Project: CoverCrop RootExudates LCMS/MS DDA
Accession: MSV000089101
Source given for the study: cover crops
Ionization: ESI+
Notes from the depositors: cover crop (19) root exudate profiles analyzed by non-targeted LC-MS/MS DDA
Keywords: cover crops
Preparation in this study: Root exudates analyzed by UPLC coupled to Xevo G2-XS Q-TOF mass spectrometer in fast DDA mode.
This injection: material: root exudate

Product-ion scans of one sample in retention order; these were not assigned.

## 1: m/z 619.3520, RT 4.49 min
mz_array = { 180.106, 285.130, 337.228, 371.159, 375.210, 392.194, 467.179, 470.217, 533.029, 539.283, 576.288, 602.317, 602.359, 603.254 };
intensity_array = { 856, 513, 645, 566, 487, 553, 579, 1000, 474, 632, 881, 605, 553, 527 };

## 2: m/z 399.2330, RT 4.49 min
mz_array = { 83.054, 87.050, 89.060, 99.085, 114.091, 114.099, 133.085, 135.089, 151.101, 162.122, 171.051, 230.233, 286.718, 381.176 };
intensity_array = { 186, 205, 1000, 308, 167, 420, 630, 177, 175, 273, 205, 237, 175, 188 };

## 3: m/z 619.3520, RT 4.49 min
mz_array = { 211.107, 221.060, 244.124, 384.022, 387.276, 407.146, 425.781, 436.184, 438.298, 445.141, 457.242, 566.345, 580.678, 584.325 };
intensity_array = { 268, 414, 268, 256, 299, 287, 414, 299, 335, 280, 518, 1000, 414, 280 };

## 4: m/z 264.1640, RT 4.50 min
mz_array = { 107.076, 120.083, 121.081, 121.089, 135.042, 135.106, 149.119, 150.133, 162.132, 204.179, 218.190, 246.186, 247.184, 247.197 };
intensity_array = { 54, 150, 41, 42, 47, 33, 70, 90, 58, 41, 357, 1000, 126, 64 };

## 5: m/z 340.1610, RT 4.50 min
mz_array = { 112.113, 114.091, 114.100, 135.080, 135.091, 152.109, 212.107, 213.109, 213.119, 240.105, 258.114, 259.109, 279.068, 322.213 };
intensity_array = { 139, 82, 38, 96, 59, 56, 1000, 40, 53, 234, 294, 57, 39, 50 };

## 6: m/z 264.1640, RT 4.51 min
mz_array = { 107.079, 120.084, 121.089, 149.122, 149.131, 150.126, 162.128, 165.106, 176.139, 177.127, 183.124, 218.190, 246.187, 247.191 };
intensity_array = { 51, 91, 54, 107, 72, 51, 71, 63, 51, 56, 71, 261, 1000, 154 };

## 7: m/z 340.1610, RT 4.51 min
mz_array = { 100.119, 112.111, 114.092, 117.076, 135.082, 152.110, 209.165, 211.160, 212.107, 213.116, 230.112, 240.102, 240.116, 258.115 };
intensity_array = { 51, 66, 76, 39, 165, 44, 35, 37, 1000, 60, 44, 123, 34, 365 };

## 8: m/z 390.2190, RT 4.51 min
mz_array = { 84.081, 123.078, 126.094, 144.100, 189.100, 195.108, 218.126, 226.108, 246.139, 252.132, 274.145, 308.171, 308.185, 390.216 };
intensity_array = { 256, 366, 167, 639, 195, 245, 217, 217, 185, 167, 229, 185, 183, 1000 };

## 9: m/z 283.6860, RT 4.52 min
mz_array = { 96.079, 96.085, 96.091, 112.113, 113.110, 114.091, 114.098, 135.046, 202.092, 203.079, 205.047, 209.164, 228.159, 236.172 };
intensity_array = { 84, 121, 101, 73, 93, 1000, 224, 42, 54, 134, 42, 160, 45, 66 };

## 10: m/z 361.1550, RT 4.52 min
mz_array = { 114.095, 149.030, 227.130, 237.137, 268.071, 269.090, 279.171, 280.159, 289.172, 303.168, 303.182, 318.186, 326.085, 344.179 };
intensity_array = { 210, 94, 83, 166, 71, 95, 71, 424, 97, 303, 1000, 78, 116, 90 };

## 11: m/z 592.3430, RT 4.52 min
mz_array = { 87.044, 89.061, 89.067, 131.081, 133.086, 134.091, 177.108, 177.118, 522.254, 532.207, 549.314, 562.392, 574.323, 575.368 };
intensity_array = { 158, 917, 141, 132, 1000, 349, 323, 193, 125, 123, 141, 163, 116, 131 };

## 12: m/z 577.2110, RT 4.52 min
mz_array = { 110.097, 111.050, 136.080, 143.038, 185.173, 249.139, 320.150, 326.215, 337.229, 407.267, 426.677, 443.664, 459.180, 560.300 };
intensity_array = { 758, 710, 693, 661, 661, 854, 742, 750, 838, 871, 661, 871, 1000, 695 };

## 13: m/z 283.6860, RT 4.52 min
mz_array = { 79.055, 96.079, 98.098, 114.092, 114.101, 142.106, 157.021, 183.043, 202.087, 202.122, 203.083, 224.095, 241.071, 270.054 };
intensity_array = { 110, 209, 87, 1000, 253, 80, 115, 77, 83, 102, 119, 72, 95, 80 };

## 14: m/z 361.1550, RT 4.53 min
mz_array = { 112.118, 117.078, 225.093, 228.163, 229.163, 231.095, 244.172, 262.148, 280.155, 287.711, 303.168, 303.185, 304.182, 318.180 };
intensity_array = { 226, 115, 232, 140, 129, 194, 176, 178, 664, 131, 153, 1000, 340, 194 };

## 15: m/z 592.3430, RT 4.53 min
mz_array = { 84.088, 89.059, 89.066, 90.060, 133.087, 134.093, 177.112, 178.119, 326.238, 330.741, 345.264, 374.745, 575.383, 592.340 };
intensity_array = { 112, 595, 130, 116, 1000, 182, 100, 272, 147, 155, 94, 126, 112, 390 };

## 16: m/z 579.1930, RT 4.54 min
mz_array = { 216.129, 339.272, 342.164, 378.705, 422.266, 435.347, 443.747, 450.318, 497.172, 505.178, 538.218, 549.231, 561.354, 562.265 };
intensity_array = { 607, 500, 554, 527, 480, 1000, 599, 564, 714, 500, 706, 491, 483, 438 };

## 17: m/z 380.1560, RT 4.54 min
mz_array = { 98.071, 107.048, 149.018, 150.089, 197.098, 210.082, 225.092, 226.094, 256.134, 301.074, 350.246, 362.176, 363.175, 363.192 };
intensity_array = { 68, 54, 85, 73, 226, 81, 1000, 146, 500, 99, 262, 262, 61, 92 };

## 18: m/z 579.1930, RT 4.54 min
mz_array = { 96.087, 114.097, 184.140, 226.204, 227.178, 276.327, 331.097, 337.223, 339.285, 354.172, 448.285, 454.329, 481.722, 562.390 };
intensity_array = { 707, 506, 741, 854, 584, 910, 551, 573, 577, 865, 1000, 753, 595, 578 };

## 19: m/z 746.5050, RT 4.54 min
mz_array = { 199.178, 251.096, 478.224, 562.159, 565.223, 613.211, 651.318, 662.307, 675.467, 746.515 };
intensity_array = { 7, 6, 9, 5, 8, 10, 5, 6, 7, 1000 };

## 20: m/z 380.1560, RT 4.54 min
mz_array = { 112.113, 119.048, 149.026, 150.096, 179.088, 197.099, 225.090, 225.099, 256.131, 275.148, 331.136, 350.237, 362.168, 363.165 };
intensity_array = { 183, 224, 149, 231, 238, 271, 1000, 514, 672, 139, 186, 187, 124, 120 };

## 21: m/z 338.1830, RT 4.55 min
mz_array = { 67.058, 105.040, 112.114, 156.103, 163.112, 178.100, 185.082, 189.099, 193.044, 193.083, 212.104, 212.113, 262.241, 293.134 };
intensity_array = { 314, 493, 1000, 329, 329, 359, 464, 344, 359, 374, 314, 568, 381, 321 };

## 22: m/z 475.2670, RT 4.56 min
mz_array = { 114.096, 152.071, 173.053, 187.100, 190.120, 210.147, 244.156, 262.164, 262.177, 274.165, 370.258, 421.273, 458.239, 458.274 };
intensity_array = { 247, 275, 322, 310, 367, 228, 1000, 411, 408, 243, 231, 310, 275, 247 };

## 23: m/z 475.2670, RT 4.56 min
mz_array = { 101.027, 107.054, 108.046, 127.042, 160.077, 208.137, 215.130, 244.144, 244.156, 245.157, 262.162, 384.201, 421.269, 460.261 };
intensity_array = { 652, 793, 392, 511, 430, 761, 1000, 432, 667, 541, 504, 400, 578, 600 };

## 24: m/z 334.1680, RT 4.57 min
mz_array = { 74.025, 83.086, 114.092, 135.077, 135.087, 156.104, 179.111, 188.100, 188.109, 234.117, 252.138, 253.120, 253.165, 305.220 };
intensity_array = { 144, 146, 193, 329, 467, 1000, 127, 148, 457, 186, 121, 161, 182, 169 };

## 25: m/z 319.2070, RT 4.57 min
mz_array = { 107.091, 109.077, 109.085, 114.094, 137.072, 138.071, 149.030, 177.139, 219.150, 220.153, 221.131, 237.133, 237.160, 319.204 };
intensity_array = { 34, 252, 84, 37, 1000, 54, 34, 43, 727, 78, 169, 34, 178, 212 };

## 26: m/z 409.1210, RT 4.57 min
mz_array = { 98.060, 129.054, 148.083, 152.036, 166.124, 191.113, 210.146, 210.160, 261.131, 262.145, 265.224, 266.210, 320.115, 391.174 };
intensity_array = { 36, 54, 36, 58, 71, 39, 115, 42, 1000, 66, 38, 53, 38, 42 };

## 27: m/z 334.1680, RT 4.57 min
mz_array = { 135.081, 136.081, 153.038, 153.068, 156.103, 178.117, 178.128, 179.108, 188.112, 189.106, 219.124, 235.102, 235.148, 253.157 };
intensity_array = { 1000, 265, 180, 221, 988, 286, 312, 306, 519, 183, 180, 243, 206, 639 };

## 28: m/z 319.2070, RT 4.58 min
mz_array = { 109.077, 112.117, 137.072, 138.087, 155.079, 201.048, 219.149, 220.149, 220.160, 221.138, 237.141, 237.160, 237.170, 319.211 };
intensity_array = { 144, 66, 1000, 42, 53, 44, 720, 102, 75, 36, 38, 98, 38, 125 };

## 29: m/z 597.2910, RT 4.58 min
mz_array = { 143.122, 147.121, 228.170, 266.075, 317.208, 337.215, 353.191, 452.308, 507.321, 526.292, 527.315, 579.387, 580.412, 581.388 };
intensity_array = { 109, 180, 112, 120, 125, 112, 114, 125, 114, 1000, 125, 125, 196, 117 };

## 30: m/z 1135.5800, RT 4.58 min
mz_array = { 471.348, 489.357, 489.375, 633.390, 633.411, 647.388, 651.414, 651.435, 652.409, 827.444, 828.446, 989.488, 989.523, 990.504 };
intensity_array = { 50, 52, 50, 42, 42, 36, 218, 49, 58, 1000, 463, 171, 41, 127 };

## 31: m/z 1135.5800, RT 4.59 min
mz_array = { 471.345, 471.361, 490.359, 633.400, 651.407, 651.433, 652.429, 827.445, 828.429, 828.453, 973.502, 989.472, 989.498, 990.513 };
intensity_array = { 57, 55, 52, 61, 206, 84, 73, 1000, 183, 433, 50, 53, 177, 127 };

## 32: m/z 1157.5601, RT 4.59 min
mz_array = { 506.272, 668.156, 674.380, 732.836, 783.513, 792.396, 804.231, 850.254, 891.959, 895.241, 1018.603, 1054.200, 1110.142, 1135.216 };
intensity_array = { 400, 380, 240, 220, 250, 240, 250, 390, 1000, 440, 230, 250, 250, 230 };

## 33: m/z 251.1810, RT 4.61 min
mz_array = { 83.087, 87.054, 87.062, 124.046, 124.073, 142.127, 148.133, 149.024, 151.126, 163.035, 169.135, 170.134, 180.137, 233.206 };
intensity_array = { 276, 243, 219, 93, 77, 129, 180, 124, 152, 85, 1000, 123, 93, 85 };

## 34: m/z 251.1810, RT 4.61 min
mz_array = { 69.041, 83.085, 87.055, 87.061, 124.042, 149.022, 150.094, 151.056, 169.133, 170.140, 170.145, 201.039, 205.137, 205.186 };
intensity_array = { 112, 404, 240, 111, 170, 85, 117, 134, 1000, 87, 139, 93, 114, 109 };

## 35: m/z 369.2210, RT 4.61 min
mz_array = { 89.062, 114.092, 123.046, 131.119, 155.140, 161.109, 210.153, 228.163, 268.722, 269.099, 310.171, 323.084, 323.128, 369.224 };
intensity_array = { 212, 1000, 84, 183, 90, 102, 90, 103, 89, 132, 92, 141, 171, 265 };

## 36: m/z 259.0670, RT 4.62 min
mz_array = { 93.035, 111.047, 121.030, 122.037, 129.061, 141.071, 185.073, 214.143, 216.060 };
intensity_array = { 111, 37, 1000, 123, 34, 33, 38, 44, 33 };

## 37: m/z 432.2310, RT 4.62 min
mz_array = { 126.056, 190.122, 208.135, 226.144, 244.161, 396.240, 397.239, 397.251, 414.250, 415.253, 432.229 };
intensity_array = { 209, 36, 303, 30, 129, 555, 31, 47, 1000, 183, 43 };

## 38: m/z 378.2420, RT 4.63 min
mz_array = { 112.116, 197.093, 241.128, 242.100, 275.115, 275.127, 297.129, 360.256, 361.162, 361.203, 361.244, 361.255, 362.267, 378.237 };
intensity_array = { 227, 250, 258, 216, 212, 262, 297, 223, 321, 270, 392, 1000, 247, 520 };

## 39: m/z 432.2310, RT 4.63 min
mz_array = { 108.043, 126.057, 144.066, 208.133, 226.145, 244.157, 396.238, 397.242, 414.250, 415.258, 432.231 };
intensity_array = { 45, 259, 36, 327, 44, 105, 516, 124, 1000, 155, 168 };

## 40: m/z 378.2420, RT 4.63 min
mz_array = { 107.061, 130.036, 139.118, 167.088, 171.045, 210.159, 238.101, 241.088, 267.859, 296.199, 300.164, 317.262, 361.250, 362.252 };
intensity_array = { 121, 194, 156, 192, 253, 165, 132, 168, 135, 173, 147, 123, 1000, 336 };

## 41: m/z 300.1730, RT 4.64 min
mz_array = { 96.090, 100.112, 100.122, 114.090, 114.096, 124.041, 141.115, 182.163, 199.183, 201.061, 210.159, 218.088, 218.119, 225.166 };
intensity_array = { 217, 222, 255, 700, 1000, 189, 212, 207, 283, 207, 179, 204, 417, 192 };

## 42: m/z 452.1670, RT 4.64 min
mz_array = { 96.046, 105.028, 105.038, 114.052, 149.028, 168.139, 196.128, 196.138, 218.087, 265.119, 278.074, 407.198, 434.182, 435.182 };
intensity_array = { 140, 41, 90, 38, 55, 44, 84, 76, 38, 51, 40, 36, 1000, 204 };

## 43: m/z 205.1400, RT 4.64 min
mz_array = { 81.046, 83.087, 91.054, 117.078, 123.093, 124.077, 124.085, 124.099, 130.082, 149.034, 159.053, 159.091, 165.067 };
intensity_array = { 38, 31, 30, 51, 1000, 102, 71, 43, 46, 51, 30, 49, 41 };

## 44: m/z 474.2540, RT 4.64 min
mz_array = { 112.120, 133.084, 137.068, 207.127, 214.143, 244.169, 267.111, 293.692, 444.232, 456.287, 457.128, 457.241, 457.266, 474.260 };
intensity_array = { 322, 342, 258, 420, 507, 529, 482, 243, 342, 346, 1000, 276, 260, 536 };

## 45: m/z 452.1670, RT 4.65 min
mz_array = { 105.034, 105.040, 112.115, 178.121, 196.131, 196.143, 265.102, 322.656, 406.212, 406.234, 434.181, 435.174, 435.204, 435.345 };
intensity_array = { 192, 61, 79, 59, 94, 43, 55, 53, 51, 60, 1000, 111, 58, 55 };

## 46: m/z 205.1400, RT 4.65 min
mz_array = { 84.050, 91.055, 109.057, 119.095, 120.055, 123.091, 123.100, 124.080, 124.109, 135.046, 136.027, 163.029, 164.062, 190.069 };
intensity_array = { 75, 115, 84, 108, 94, 1000, 406, 71, 68, 118, 68, 84, 103, 94 };

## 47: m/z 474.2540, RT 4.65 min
mz_array = { 107.047, 121.061, 189.120, 225.102, 244.152, 281.068, 291.170, 334.063, 344.268, 356.246, 371.145, 457.148, 457.278, 474.255 };
intensity_array = { 700, 681, 532, 564, 1000, 691, 553, 766, 681, 564, 585, 744, 905, 897 };

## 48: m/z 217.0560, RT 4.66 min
mz_array = { 107.049, 120.084, 121.090, 127.054, 128.063, 132.056, 133.064, 136.113, 147.086, 153.076, 161.090, 161.098, 171.081, 172.100 };
intensity_array = { 188, 140, 208, 287, 387, 153, 379, 489, 140, 146, 139, 217, 1000, 145 };

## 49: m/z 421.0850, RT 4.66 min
mz_array = { 149.028, 171.113, 210.168, 215.061, 247.057, 247.066, 273.089, 305.102, 321.112, 321.218, 322.252, 351.109, 364.250, 376.188 };
intensity_array = { 132, 142, 150, 217, 1000, 305, 150, 882, 177, 169, 171, 204, 338, 206 };

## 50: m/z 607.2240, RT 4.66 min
mz_array = { 154.129, 197.106, 253.233, 301.187, 372.262, 379.270, 392.218, 395.264, 413.186, 494.180, 517.381, 571.308, 577.239, 583.372 };
intensity_array = { 633, 456, 468, 582, 557, 645, 620, 633, 519, 570, 544, 456, 544, 1000 };

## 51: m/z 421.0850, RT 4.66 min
mz_array = { 71.050, 114.061, 114.092, 155.073, 222.115, 227.175, 246.180, 247.057, 255.196, 256.030, 305.102, 331.114, 331.127, 404.152 };
intensity_array = { 230, 218, 289, 239, 243, 239, 366, 1000, 469, 280, 913, 259, 218, 243 };

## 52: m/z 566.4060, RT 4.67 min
mz_array = { 100.116, 196.171, 209.163, 210.155, 322.254, 339.270, 424.060, 435.328, 548.416, 549.430 };
intensity_array = { 58, 40, 37, 40, 51, 39, 45, 65, 1000, 272 };

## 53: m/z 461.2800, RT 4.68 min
mz_array = { 134.096, 145.060, 196.172, 229.070, 247.160, 304.194, 325.190, 329.250, 344.205, 357.119, 400.158, 400.249, 408.246, 461.276 };
intensity_array = { 345, 464, 275, 450, 350, 264, 280, 270, 296, 334, 469, 302, 318, 1000 };

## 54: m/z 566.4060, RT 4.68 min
mz_array = { 209.163, 209.173, 249.063, 270.147, 322.259, 323.234, 336.233, 344.194, 435.332, 439.359, 548.417, 549.414, 549.437, 550.194 };
intensity_array = { 90, 77, 53, 70, 117, 129, 58, 52, 55, 83, 1000, 403, 173, 52 };

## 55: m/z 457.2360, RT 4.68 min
mz_array = { 89.064, 103.040, 114.093, 155.103, 196.134, 267.124, 284.145, 386.154, 412.153, 412.227, 412.245, 439.196, 440.239, 440.272 };
intensity_array = { 658, 854, 1000, 787, 669, 593, 556, 630, 945, 571, 763, 518, 556, 664 };

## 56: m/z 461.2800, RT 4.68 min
mz_array = { 83.091, 96.091, 162.067, 179.030, 193.050, 229.066, 229.076, 265.111, 332.084, 357.114, 371.219, 390.223, 416.067, 452.692 };
intensity_array = { 351, 597, 305, 649, 312, 542, 335, 396, 1000, 273, 286, 357, 292, 500 };

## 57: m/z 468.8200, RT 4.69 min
mz_array = { 114.087, 114.094, 164.119, 196.168, 197.102, 209.167, 210.142, 210.151, 213.211, 219.167, 227.180, 268.218, 341.245, 343.313 };
intensity_array = { 566, 1000, 136, 291, 128, 187, 129, 262, 134, 124, 278, 267, 241, 155 };

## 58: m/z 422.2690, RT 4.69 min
mz_array = { 129.014, 155.143, 158.077, 182.067, 182.151, 206.028, 217.089, 218.157, 279.229, 294.708, 341.114, 376.135, 404.237, 414.221 };
intensity_array = { 413, 636, 446, 1000, 463, 455, 537, 669, 570, 487, 438, 421, 438, 793 };

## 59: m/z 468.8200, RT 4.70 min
mz_array = { 114.090, 114.098, 128.073, 162.126, 196.173, 206.125, 210.151, 224.137, 227.170, 227.183, 228.172, 244.204, 268.214, 396.803 };
intensity_array = { 1000, 540, 193, 318, 209, 196, 283, 210, 185, 361, 266, 218, 408, 329 };

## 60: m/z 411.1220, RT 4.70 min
mz_array = { 70.068, 114.091, 114.098, 115.094, 159.062, 207.127, 209.164, 228.162, 261.099, 321.120, 326.283, 351.124, 353.213, 392.123 };
intensity_array = { 217, 1000, 340, 233, 296, 217, 374, 302, 306, 222, 298, 455, 294, 254 };
